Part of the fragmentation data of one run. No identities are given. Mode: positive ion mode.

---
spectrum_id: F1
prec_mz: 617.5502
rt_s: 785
mz: [98.031,182.932,222.086,224.084,287.006,288.008,289.006,290.004,357.068,358.067,359.065,360.066,361.066,370.733]
intensity: [17,16,21,25,35,36,70,30,34,27,100,79,31,18]

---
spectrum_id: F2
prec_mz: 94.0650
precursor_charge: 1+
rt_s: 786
mz: [74.967,75.029,77.891,79.935,85.023,86.005,88.964,94.065]
intensity: [2,2,2,3,4,2,5,100]

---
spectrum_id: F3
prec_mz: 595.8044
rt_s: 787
mz: [149.045,221.084,222.086,223.081,268.976,269.978,270.975,281.051,282.051,283.050,285.009,286.009,287.007,288.007,299.061,300.062,301.059,355.068,356.069,357.066,358.066,402.983]
intensity: [28,38,20,24,33,20,32,25,15,21,100,51,95,18,17,14,13,52,38,96,26,16]

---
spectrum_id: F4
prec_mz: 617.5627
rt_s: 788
mz: [121.154,224.083,283.047,288.008,289.006,301.058,357.065,358.068,359.066,360.067,361.065]
intensity: [13,18,16,26,25,19,20,74,100,96,28]

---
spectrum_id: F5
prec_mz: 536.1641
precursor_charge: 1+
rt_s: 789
mz: [52.025,73.046,74.955,115.950,142.012,149.044,223.064,281.051,289.100,299.061,326.965]
intensity: [4,26,4,4,5,59,7,100,6,45,6]

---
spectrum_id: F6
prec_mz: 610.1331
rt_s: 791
mz: [149.045,221.084,239.095,266.998,268.978,281.051,282.053,285.009,286.010,299.061,336.382,344.974,348.680,355.069,356.069,358.359,361.666,368.434,375.394,400.984,415.038,418.995]
intensity: [15,39,8,6,17,27,3,48,5,15,4,5,5,100,13,3,6,5,4,13,7,4]

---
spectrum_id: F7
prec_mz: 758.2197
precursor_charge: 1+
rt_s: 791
mz: [73.047,91.057,149.045,167.055,209.011,221.084,222.084,225.043,227.022,239.095,268.978,281.051,282.051,285.009,299.061,300.061,326.965,341.017,344.976,355.069,359.028,415.036]
intensity: [53,6,78,10,7,53,5,23,7,14,6,100,13,12,51,5,6,35,13,12,18,5]

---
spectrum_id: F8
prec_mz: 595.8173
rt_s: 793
mz: [149.045,221.085,222.085,223.082,268.977,269.979,270.976,281.051,282.052,283.049,285.009,286.010,287.007,288.008,299.062,301.059,346.974,355.068,356.070,357.067,358.067,402.985]
intensity: [25,38,20,19,29,10,29,17,10,26,100,53,77,8,21,9,7,48,42,96,21,9]

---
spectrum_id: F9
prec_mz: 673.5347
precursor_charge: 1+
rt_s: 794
mz: [75.026,89.041,93.037,117.073,286.220,304.230,328.267]
intensity: [100,3,6,31,18,12,8]

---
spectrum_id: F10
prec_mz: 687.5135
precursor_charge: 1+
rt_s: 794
mz: [52.071,60.886,69.098,71.973,75.026,90.002,93.037,117.073,126.987,167.197,351.751,389.743,588.201,648.253,681.374]
intensity: [2,3,3,3,100,3,4,30,4,4,6,7,9,9,9]

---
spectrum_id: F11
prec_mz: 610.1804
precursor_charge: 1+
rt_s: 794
mz: [73.047,149.045,150.827,214.846,217.926,221.084,239.094,264.745,266.998,268.977,273.312,281.050,285.009,289.738,294.102,299.060,304.146,348.661,355.069,356.069,361.654,368.406]
intensity: [100,41,16,12,37,91,17,13,8,31,12,45,69,27,9,22,9,34,85,11,33,12]

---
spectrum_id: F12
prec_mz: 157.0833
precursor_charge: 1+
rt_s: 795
mz: [63.942,63.954,102.091,129.169,157.083]
intensity: [5,4,10,5,100]

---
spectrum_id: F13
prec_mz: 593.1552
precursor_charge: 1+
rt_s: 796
mz: [73.047,91.057,149.045,221.084,222.085,239.095,268.977,269.979,281.050,285.009,286.010,299.060,344.977,355.068,356.071]
intensity: [100,13,19,36,2,11,31,4,20,69,7,13,4,29,5]

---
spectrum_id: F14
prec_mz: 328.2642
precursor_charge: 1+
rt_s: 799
mz: [75.026,76.025,89.041,93.036,117.073,286.219,287.222,304.229]
intensity: [100,3,5,9,13,14,3,6]

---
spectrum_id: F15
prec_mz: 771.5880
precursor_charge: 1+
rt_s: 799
mz: [75.026,139.019,149.045,151.024,167.055,221.087,274.143,286.220,328.265,360.238,361.242,377.722,467.234,569.054,721.373]
intensity: [3,2,46,2,7,2,2,7,15,100,13,2,2,2,2]

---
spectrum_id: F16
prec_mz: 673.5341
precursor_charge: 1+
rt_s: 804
mz: [75.026,89.042,93.037,117.073,286.219,304.229,328.265]
intensity: [100,3,7,35,19,10,9]

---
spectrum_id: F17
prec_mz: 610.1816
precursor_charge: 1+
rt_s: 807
mz: [73.047,91.057,149.045,167.055,221.084,222.084,225.042,239.094,267.000,268.978,269.978,281.050,282.052,285.009,286.009,299.026,299.060,344.975,355.069,356.068,400.982]
intensity: [100,9,39,4,85,6,6,18,5,36,4,43,5,68,7,4,23,8,80,13,7]

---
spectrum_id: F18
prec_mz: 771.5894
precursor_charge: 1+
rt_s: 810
mz: [149.045,150.830,178.208,215.922,243.048,299.025,328.263,347.315,353.677,359.130,360.238,361.238,366.982,373.898,544.764,589.856,640.400,649.662,734.633]
intensity: [59,9,8,8,7,8,14,10,11,10,100,16,16,13,10,13,12,14,13]

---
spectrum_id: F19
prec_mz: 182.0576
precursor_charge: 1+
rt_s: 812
mz: [55.520,60.658,113.964,120.392,136.492,182.058]
intensity: [7,5,11,7,7,100]

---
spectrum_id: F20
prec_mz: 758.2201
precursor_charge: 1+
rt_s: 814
mz: [73.047,91.057,149.045,163.060,167.055,209.011,221.084,225.043,227.022,239.095,281.051,282.052,285.009,299.061,300.060,324.986,326.964,341.017,342.018,344.975,355.069,359.027]
intensity: [57,7,76,6,8,6,49,26,9,11,100,13,13,51,6,4,8,35,5,14,12,20]

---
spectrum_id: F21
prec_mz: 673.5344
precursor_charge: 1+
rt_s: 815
mz: [75.026,89.041,93.037,117.073,286.219,287.222,304.229,328.266]
intensity: [100,3,7,35,23,2,10,11]

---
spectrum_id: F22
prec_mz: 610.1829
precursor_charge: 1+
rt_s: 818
mz: [73.047,74.899,91.057,140.160,145.118,149.045,157.985,221.084,222.085,225.043,239.095,268.979,281.051,285.009,286.010,299.062,315.974,355.070,356.070,441.369]
intensity: [100,2,6,3,3,42,3,88,4,6,19,32,44,65,5,20,5,76,6,5]

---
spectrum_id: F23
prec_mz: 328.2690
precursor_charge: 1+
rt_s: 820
mz: [75.026,76.025,89.041,93.036,117.073,286.219,304.229]
intensity: [100,3,5,7,13,13,7]

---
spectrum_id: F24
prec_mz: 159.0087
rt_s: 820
mz: [92.053,102.091,118.031]
intensity: [42,100,75]

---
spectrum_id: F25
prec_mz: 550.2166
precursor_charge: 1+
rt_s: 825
mz: [73.047,149.045,150.045,167.055,207.032,209.011,210.991,221.084,222.085,225.043,226.044,227.022,239.095,240.096,281.051,282.051,295.103,299.062,355.070]
intensity: [13,41,2,5,3,12,3,100,10,36,3,10,22,3,18,3,5,12,2]

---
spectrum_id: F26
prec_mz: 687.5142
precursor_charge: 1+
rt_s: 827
mz: [75.026,117.073,377.732,407.946,416.056,424.406,451.085,460.518,490.733,501.444,512.512,548.076,560.734,573.835,587.390,601.536,608.669,616.097,631.196,638.965,646.845,680.084]
intensity: [100,34,17,16,16,25,17,31,19,28,33,17,43,16,25,18,16,43,36,16,36,34]

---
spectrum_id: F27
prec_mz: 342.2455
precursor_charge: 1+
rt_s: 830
mz: [75.026,92.068,117.073,176.953,265.182,301.139]
intensity: [100,3,20,4,4,38]

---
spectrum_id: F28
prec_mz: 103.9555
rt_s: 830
mz: [60.081,85.971]
intensity: [100,51]

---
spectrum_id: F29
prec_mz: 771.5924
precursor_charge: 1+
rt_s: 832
mz: [75.026,149.045,167.055,221.084,225.043,286.219,304.231,328.266,360.237,361.241]
intensity: [7,55,7,11,5,10,3,14,100,13]

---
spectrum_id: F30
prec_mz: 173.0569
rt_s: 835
mz: [82.065,104.022,110.099]
intensity: [66,80,100]

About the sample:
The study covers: Aspergillaceae sp., Meruliaceae sp.
Mass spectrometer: Q Exactive Plus
Preparation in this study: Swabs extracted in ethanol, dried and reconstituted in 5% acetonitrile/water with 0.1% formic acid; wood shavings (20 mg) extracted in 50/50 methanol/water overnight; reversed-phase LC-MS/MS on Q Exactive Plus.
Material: unwetted wood shavings
Extract: 50/50 methanol/water
Study: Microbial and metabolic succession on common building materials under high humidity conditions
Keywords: metabolomics, built environment, wood
Repository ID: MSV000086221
